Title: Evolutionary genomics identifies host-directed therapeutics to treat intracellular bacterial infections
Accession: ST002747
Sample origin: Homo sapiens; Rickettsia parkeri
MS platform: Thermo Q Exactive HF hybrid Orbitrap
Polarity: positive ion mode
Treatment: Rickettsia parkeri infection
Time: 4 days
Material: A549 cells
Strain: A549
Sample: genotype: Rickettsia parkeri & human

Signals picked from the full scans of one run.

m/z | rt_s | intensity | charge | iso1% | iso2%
270.191 | 76 | 1.6e6 | - | - | -
104.071 | 76 | 1.5e6 | - | - | -
264.892 | 76 | 1.0e6 | - | - | -
170.985 | 76 | 6.0e5 | - | - | -
253.164 | 76 | 3.9e5 | - | - | -
338.341 | 76 | 3.7e5 | - | - | -
187.096 | 76 | 3.3e5 | - | - | -
334.222 | 76 | 3.1e5 | - | - | -
258.206 | 77 | 5.8e5 | - | - | -
179.110 | 77 | 3.0e5 | - | - | -
235.154 | 77 | 2.7e5 | - | - | -
469.797 | 77 | 2.6e5 | - | - | -
355.934 | 77 | 2.5e5 | - | - | -
185.092 | 77 | 2.4e5 | - | - | -
153.011 | 77 | 2.3e5 | - | - | -
212.000 | 77 | 1.3e6 | - | - | -
357.930 | 77 | 1.1e6 | - | - | -
215.979 | 77 | 8.6e5 | - | - | -
253.027 | 77 | 1.4e6 | - | - | -
351.950 | 77 | 5.4e5 | - | - | -
216.159 | 77 | 4.2e5 | - | - | -
168.011 | 77 | 4.1e5 | - | - | -
182.939 | 77 | 3.9e5 | - | - | -
203.164 | 77 | 3.4e5 | - | - | -
92.037 | 77 | 2.4e5 | - | - | -
80.049 | 78 | 2.0e6 | - | - | -
116.071 | 78 | 1.7e6 | - | - | -
176.092 | 78 | 7.9e5 | - | - | -
372.274 | 78 | 7.9e5 | - | - | -
240.180 | 78 | 7.5e5 | - | - | -
337.237 | 78 | 6.5e5 | - | - | -
473.811 | 78 | 5.2e5 | - | - | -
289.158 | 78 | 4.9e5 | - | - | -
469.296 | 78 | 3.6e5 | - | - | -
185.154 | 78 | 2.4e5 | - | - | -
501.806 | 78 | 2.4e5 | - | - | -
156.102 | 78 | 2.3e5 | - | - | -
386.874 | 78 | 1.0e6 | - | - | -
289.248 | 78 | 8.3e5 | - | - | -
316.187 | 78 | 8.0e5 | - | - | -
394.907 | 78 | 7.5e5 | - | - | -
355.876 | 78 | 6.5e5 | - | - | -
491.309 | 78 | 5.8e5 | 2 | 49 | -
235.026 | 78 | 5.0e5 | - | - | -
144.102 | 78 | 4.9e5 | - | - | -
373.887 | 78 | 4.7e5 | - | - | -
314.217 | 78 | 4.2e5 | - | - | -
395.906 | 78 | 4.0e5 | - | - | -
209.154 | 78 | 3.7e5 | - | - | -
144.975 | 78 | 3.5e5 | - | - | -
157.084 | 78 | 3.4e5 | - | - | -
382.243 | 78 | 3.3e5 | - | - | -
152.128 | 78 | 2.8e5 | - | - | -
227.164 | 78 | 2.6e5 | - | - | -
220.082 | 78 | 2.6e5 | - | - | -
141.965 | 78 | 2.3e5 | - | - | -
339.136 | 79 | 1.4e6 | - | - | -
179.128 | 79 | 1.1e6 | - | - | -
295.995 | 79 | 9.2e5 | - | - | -
254.968 | 79 | 7.7e5 | - | - | -
317.189 | 79 | 6.9e5 | - | - | -
180.175 | 79 | 6.3e5 | - | - | -
209.946 | 79 | 6.2e5 | - | - | -
61.047 | 79 | 5.0e5 | - | - | -
400.899 | 79 | 4.6e5 | - | - | -
208.170 | 79 | 4.3e5 | - | - | -
423.864 | 79 | 4.0e5 | - | - | -
61.048 | 79 | 3.6e5 | - | - | -
75.100 | 79 | 3.2e5 | - | - | -
468.886 | 79 | 3.1e5 | - | - | -
163.148 | 79 | 2.9e5 | - | - | -
245.175 | 79 | 2.9e5 | - | - | -
103.075 | 79 | 2.6e5 | - | - | -
158.986 | 79 | 2.6e5 | - | - | -
427.806 | 79 | 2.5e5 | - | - | -
610.819 | 79 | 2.3e5 | - | - | -
454.861 | 79 | 1.7e6 | 1 | 16 | 47
156.986 | 79 | 1.1e6 | - | - | -
248.977 | 79 | 6.5e5 | - | - | -
462.895 | 79 | 6.0e5 | 1 | 39 | -
196.155 | 79 | 5.7e5 | - | - | -
513.321 | 79 | 4.5e5 | 2 | 56 | -
530.882 | 79 | 4.4e5 | - | - | -
491.851 | 79 | 4.0e5 | - | - | -
268.983 | 79 | 4.0e5 | - | - | -
270.983 | 79 | 3.3e5 | - | - | -
541.799 | 79 | 2.6e5 | - | - | -
290.003 | 79 | 2.3e5 | - | - | -
187.133 | 79 | 9.2e5 | - | - | -
249.976 | 79 | 3.4e5 | - | - | -
115.960 | 79 | 2.4e5 | - | - | -
303.173 | 80 | 6.3e5 | - | - | -
130.159 | 80 | 6.1e5 | - | - | -
214.077 | 80 | 4.1e5 | - | - | -
388.872 | 80 | 4.0e5 | - | - | -
166.050 | 80 | 3.8e5 | - | - | -
77.039 | 80 | 3.0e5 | - | - | -
117.102 | 80 | 9.6e5 | - | - | -
314.146 | 80 | 2.7e5 | - | - | -
318.886 | 81 | 2.4e6 | - | - | -
